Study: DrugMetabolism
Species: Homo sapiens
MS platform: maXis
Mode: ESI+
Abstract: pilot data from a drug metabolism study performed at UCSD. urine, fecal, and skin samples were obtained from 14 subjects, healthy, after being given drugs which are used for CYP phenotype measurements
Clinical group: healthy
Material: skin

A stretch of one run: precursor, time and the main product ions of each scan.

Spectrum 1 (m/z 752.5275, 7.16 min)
strong (>30%): 227.2012
medium (5-30%): 87.0395 89.0568 99.0766 108.0809 117.0871 133.0828 175.1302 195.1475 214.1390 228.2005 233.1719 273.1841 283.2612 284.2608 505.3314 619.3983 621.4069 749.4971 752.5290
weak (<5%): 131.0662 141.1652 235.1562 247.8324 250.2563 323.1994 340.1755 345.2339 383.9627 389.2494 427.3061 467.8129 541.3975 563.3770 748.9845 750.4731

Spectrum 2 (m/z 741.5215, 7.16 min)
strong (>30%): 227.1996 739.0287 739.5290
medium (5-30%): 89.0559 99.0764 108.0804 115.1081 117.0874 133.0814 173.1531 175.1317 177.1112 185.1328 214.1536 221.1385 228.2030 231.1926 233.1727 243.1753 291.2197 309.2736 311.2574 313.3115 359.2777 737.5519 738.5530
weak (<5%): 87.0432 101.0926 115.0538 137.1044 155.0883 157.1193 166.1261 224.1701 261.2093 738.5088

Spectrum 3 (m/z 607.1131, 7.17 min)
strong (>30%): 108.0806 117.0870 137.1044 175.1315 233.1727
medium (5-30%): 87.0207 87.0394 97.0622 99.0749 101.0925 118.0935 157.1167 166.1264 173.1115 176.1377 186.1204 195.1443 204.1545 214.9987 224.1710 235.1268 235.1800 251.0089 251.1871 262.2144 285.8130 291.2038 291.2187 318.2461 321.8887 367.2876 379.0172 407.2949 541.3721 591.5484 605.3984

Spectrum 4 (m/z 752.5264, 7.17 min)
strong (>30%): 227.1996
medium (5-30%): 85.0960 89.0547 99.0743 99.1118 115.0692 115.1056 117.0882 118.0904 133.0830 175.1302 177.1116 215.1428 224.1649 228.2029 228.8116 229.2121 233.1766 254.1734 273.1854 280.1980 359.2773 366.2595 429.2828 679.4468 737.5032 748.9868 749.4872 749.9958 750.4908 750.5413 750.9873 752.5221
weak (<5%): 149.1350 307.0667 389.2513

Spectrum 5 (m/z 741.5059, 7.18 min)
strong (>30%): 741.5032
medium (5-30%): 115.1092 117.0870 227.1987 737.5417 738.5543 739.0291 739.5276
weak (<5%): 81.0264 87.0395 99.0772 101.0930 133.0813 166.1301 173.1529 175.0962 175.1301 177.1094 185.1357 199.1672 214.1570 228.2035 231.1948 232.1126 232.2010 233.1747 243.1764 289.2384 291.2177 295.0726 301.2184 306.2109 333.1871 377.2113 407.3051 433.3013

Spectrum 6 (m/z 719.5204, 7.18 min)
strong (>30%): 227.1998
medium (5-30%): 87.0384 89.0545 108.0840 115.0746 117.0859 133.0833 175.1320 177.1098 186.1228 206.1414 215.1447 228.2011 233.1721 283.2612 306.2118 312.1977 380.2521 389.2570 409.7729 410.2744 438.2878 447.2924 467.8072 496.3361 496.8502 524.3441 525.8446 553.3702 555.3742 563.3793 583.8947 603.4061 663.4532 717.0071 717.5079

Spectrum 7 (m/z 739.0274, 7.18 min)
strong (>30%): 227.1984 739.0308
medium (5-30%): 89.0544 101.0952 115.0723 117.0844 137.1026 153.1604 157.1185 159.1329 175.1297 176.1363 177.1125 183.1735 204.1528 228.1995 233.1697 257.1778 291.2129 305.8738 354.2290 365.1492 377.2106 385.1904 418.7873 678.3405 679.9036 709.4965 736.5427 736.5966 736.8510 737.0491

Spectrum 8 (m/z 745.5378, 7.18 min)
strong (>30%): 741.5046 742.0051 742.5082
medium (5-30%): 115.1045 173.1504 214.1549 227.2019 233.1740 309.2792 743.0173 743.5137
weak (<5%): 117.0872 175.1334 185.1322 224.1694 243.1761 272.1961 744.0231

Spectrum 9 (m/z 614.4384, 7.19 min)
strong (>30%): 108.0810 117.0889 137.1049 157.1198 166.1285 175.1319 283.2681
medium (5-30%): 99.0793 115.0745 157.0959 176.7919 177.1151 186.1281 193.1435 195.1467 195.8014 206.1366 215.1521 233.1739 234.1772 235.1590 244.1621 258.9629 264.1803 273.1918 302.2025 317.8962 320.2441 389.2546 390.2531 429.2773 447.3013 505.3346 506.3452 563.3788 570.3997

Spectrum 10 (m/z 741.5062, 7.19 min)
strong (>30%): 741.5038
medium (5-30%): 117.0862 173.1529 177.1124 199.1694 227.2004 737.5543 738.5585 739.0301 739.5302
weak (<5%): 115.0715 115.1081 133.0828 137.1035 159.1350 166.1260 175.1273 185.1324 214.1545 228.1990 231.1934 233.1739 234.1764 243.1512 243.1756 272.1974 301.2275 309.2805 371.2420 377.2164 388.2753 487.3179 505.3308 523.3859 738.4412 739.6154

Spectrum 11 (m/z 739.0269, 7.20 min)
strong (>30%): 117.0856 227.2008 739.0279
medium (5-30%): 89.0559 115.1092 123.0459 166.1227 173.1514 175.0941 175.1342 176.1379 177.0995 199.1653 221.1338 228.2069 229.2063 232.1986 233.1774 281.2501 287.1904 301.1972 309.2773 313.3069 316.2058 333.1946 345.2265 359.2842 377.2276 408.2971 411.3594 463.4004 641.0948 710.0027 736.5363 736.5831 737.0533

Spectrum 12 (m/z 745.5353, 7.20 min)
strong (>30%): 741.5046 742.0073 742.5082
medium (5-30%): 115.1081 117.0869 173.1495 199.1673 214.1542 227.2001 233.1730 243.1749 309.2802 743.0025 743.5060
weak (<5%): 99.0767 108.0843 115.0761 175.1305 176.1348 185.1469 231.1942 295.2003 741.1238 742.0826

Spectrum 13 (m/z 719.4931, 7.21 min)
strong (>30%): 227.1991 717.0110 719.4899
medium (5-30%): 283.2620 663.4572 717.5174
weak (<5%): 99.0759 115.0740 117.0871 124.0803 133.0846 175.1302 177.1100 215.1451 228.2012 233.1711 244.1665 247.8266 251.8156 267.1766 273.1840 286.8585 302.2036 306.2004 344.9014 380.2403 409.2729 447.3179 467.3141 496.3365 554.3780 554.8759 607.4048 621.4271 679.4615 708.4992

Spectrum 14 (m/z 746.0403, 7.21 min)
strong (>30%): 117.0866 173.1514 227.1998 243.1761 742.0094 742.5083 743.0083
medium (5-30%): 81.0267 115.0709 115.1087 159.1349 166.1231 174.1537 175.1300 176.1327 185.1316 199.1669 206.1375 214.1531 231.1953 233.1694 251.8154 292.2149 301.2184 301.7202 309.2748 313.1416 369.2614 377.1310 427.3233 663.4423 680.4648 742.5897 743.5093 743.5984 744.0146

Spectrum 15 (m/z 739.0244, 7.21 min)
strong (>30%): 199.1696 227.2010
medium (5-30%): 89.0559 97.0974 99.0763 101.0904 117.0870 118.0895 166.1279 173.1490 175.1356 200.1685 228.2027 231.1969 233.1717 271.2214 279.1918 281.2468 301.1944 309.2962 310.2787 323.2519 333.1905 350.2650 360.2885 377.2387 525.3277 535.4492 545.0926 554.3900 557.2664 692.9229 708.5029 737.0606 737.4295 739.0237

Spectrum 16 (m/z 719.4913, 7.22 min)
strong (>30%): 719.4916
medium (5-30%): 117.0867 199.1685 227.1998 228.2019 283.2598 717.0110 717.5157
weak (<5%): 81.0265 89.0540 101.0897 108.0813 133.0874 146.0891 166.1288 177.1106 186.1215 200.1694 233.1723 244.1686 247.8327 255.2340 267.1770 273.1885 287.1945 325.2202 377.2136 380.7486 409.2696 447.2929 467.3022 505.3397 525.3506 525.8497 607.3893 621.4125

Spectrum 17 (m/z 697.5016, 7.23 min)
strong (>30%): 227.1981
medium (5-30%): 89.0536 131.0712 133.0806 175.0981 177.1108 221.1394 225.2562 227.1663 228.2042 265.1754 309.2789 312.7241 551.4302 664.7819 694.1903 694.4835 694.5645 694.9960 695.4290 695.5087 695.5531 695.9963
weak (<5%): 146.0901 215.1226 307.2580 310.1906 313.3072 315.0379 334.2747 368.0675 461.0627 531.1688 561.8616 693.5294 694.1232

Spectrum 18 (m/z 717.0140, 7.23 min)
strong (>30%): 227.2002 717.0143
medium (5-30%): 89.0549 99.0775 117.0849 175.1328 199.1683 228.1981 254.1347 279.1901 283.2631 286.8554 301.1973 301.7054 302.2047 306.2077 322.2384 369.2550 380.2445 438.2906 438.7975 447.2944 467.3080 467.8054 496.3395 496.8268 525.3500 525.8533 554.3705 583.3985 603.9148 607.3879 612.4193 641.4341 661.4468 686.4814

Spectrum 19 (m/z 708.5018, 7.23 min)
strong (>30%): 227.1991 365.1346
medium (5-30%): 81.0248 87.0379 99.0750 101.0921 108.0818 117.0881 133.0824 137.1023 166.1270 175.1287 186.1201 195.8015 196.1352 215.1539 233.1758 234.8263 235.1583 244.1675 259.8496 273.1882 291.2150 323.2233 329.2541 337.2427 345.2355 366.1424 389.2609 447.2941 485.3405 505.3319 563.3792 621.4192 679.4628 705.4650

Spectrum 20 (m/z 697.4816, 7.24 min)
strong (>30%): 227.2003 697.4783
medium (5-30%): 177.1110 228.2043 694.9962 695.5057
weak (<5%): 89.0546 117.0852 133.0812 183.1695 188.1019 199.1251 199.1684 226.9714 233.1831 236.1511 305.0803 309.2798 313.3053 337.1021 346.1727 357.3313 380.1335 446.3002 474.0742 606.9374 617.3835 631.3062 694.4402 694.5201 695.4347 695.6683

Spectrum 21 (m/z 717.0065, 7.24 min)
strong (>30%): 199.1681 227.1989 305.8706 717.0137
medium (5-30%): 89.0523 101.0944 157.1065 177.1051 186.1236 215.1433 228.1991 247.8305 267.1769 273.1918 279.1865 283.2632 300.2253 317.8922 323.2154 359.2800 366.7767 380.2437 380.7436 409.2694 429.2697 438.2907 438.7892 447.2923 467.3098 496.3267 506.3420 525.3556 583.3889 583.8793 612.4094 714.5424

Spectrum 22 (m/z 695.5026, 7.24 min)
strong (>30%): 227.2019 695.5014
medium (5-30%): 117.0859 133.0813 159.1117 175.1321 183.1758 199.1711 207.7591 225.1504 228.1996 279.1850 333.1934 333.2643 351.2099 357.3181 357.3411 404.0377 441.2967 485.2723 494.3145 655.3044 676.7043 692.0965 692.1458 692.5444 693.0146 693.4441 693.5199 693.5997

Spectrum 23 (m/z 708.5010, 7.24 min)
strong (>30%): 99.0762 108.0820 117.0885 137.1039 166.1232 175.1304 186.1214 227.2007 365.1370 366.1336 704.9564
medium (5-30%): 87.0388 101.0928 115.0711 133.0835 157.1185 159.1303 185.1163 195.1459 199.1651 215.1433 224.1689 228.1991 233.1769 254.1766 262.2003 284.2616 337.1052 389.2645 445.2865 505.3302 563.3752 679.4678 705.4638 705.9673 706.4659

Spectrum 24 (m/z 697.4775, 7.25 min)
strong (>30%): 697.4790
medium (5-30%): 227.2003 228.2039 695.0035 695.5021
weak (<5%): 89.0533 109.1009 123.0778 133.0837 145.0833 177.1086 199.1703 221.1445 300.2255 301.2032 302.2007 312.2371 333.2001 337.1003 345.7263 351.1859 353.2232 377.2169 388.2830 439.2870 603.4169 693.5351 694.5248 694.7697 695.4399 695.5745

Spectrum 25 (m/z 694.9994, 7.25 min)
strong (>30%): 227.1977 694.9998
medium (5-30%): 89.0568 101.0939 108.0796 117.0878 133.0827 199.1671 210.1016 228.2045 257.1818 265.1644 300.7234 309.2795 333.1860 381.2596 386.2537 413.2501 505.3546 607.6169 692.5159 692.6415 693.4365 693.4910

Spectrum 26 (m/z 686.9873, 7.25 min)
strong (>30%): 227.2009 228.2038 309.2771 683.5565
medium (5-30%): 85.0944 109.0940 117.0862 123.0529 133.0851 148.1190 149.1317 188.1019 197.0420 210.1225 228.1691 239.9123 243.1631 268.1918 271.2314 279.1837 301.2043 301.7064 310.2903 322.2563 332.9540 334.1857 344.2608 353.2168 367.2426 403.2553 513.2335 574.3534 621.4249 683.4426 684.5436 685.4310

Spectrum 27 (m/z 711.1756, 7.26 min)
strong (>30%): 99.0751 108.0818 117.0880 137.1023 157.1209 166.1253 175.1315 195.1463 227.2009 365.1366 707.5793 708.5815
medium (5-30%): 87.0384 101.0932 115.0706 176.1304 186.1219 195.8008 199.1695 204.1499 215.1424 233.1696 244.1679 253.8416 273.1856 279.1971 302.7118 505.3344 514.8598 621.4173 679.4433 708.4849 708.9773 709.4498 709.5078 709.5589

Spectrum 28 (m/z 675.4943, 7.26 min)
strong (>30%): 227.2000 283.2642 337.1032 365.1354
medium (5-30%): 87.0389 89.0550 99.1126 117.0879 133.0833 161.1088 177.1099 181.2014 190.1219 228.2013 229.2094 257.1745 281.2215 287.1635 295.0379 309.1946 357.1965 357.3323 366.1406 369.6884 389.2349 493.4353 589.4999 632.0082 644.4460 672.4400 672.5001 672.9419 672.9816 673.9848
weak (<5%): 119.0815 255.2191

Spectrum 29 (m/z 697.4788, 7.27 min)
strong (>30%): 697.4762
medium (5-30%): 227.2003 694.9993 695.5016
weak (<5%): 87.0478 113.0568 117.0895 133.0778 133.0938 173.1148 175.1308 183.1722 199.1663 202.0188 224.0855 225.0590 228.1935 235.1753 283.2630 301.7010 310.2042 333.1838 337.1043 395.3957 405.1179 431.7701 603.3095 694.5571 694.6006 695.2556 695.3792

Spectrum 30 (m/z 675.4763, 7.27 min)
strong (>30%): 227.1984 228.2011 283.2627 337.1101 365.1349 672.9835
medium (5-30%): 89.0546 117.9515 127.1459 133.0873 169.1820 177.1134 199.1247 199.1675 221.1370 307.2663 311.2200 311.2892 313.3134 330.9792 366.1376 377.0254 397.2475 444.1714 511.2619 529.6455 672.0967 672.4227 672.4572 673.4485 673.4906 673.5375
weak (<5%): 188.1034 357.3256 464.7750 618.3795
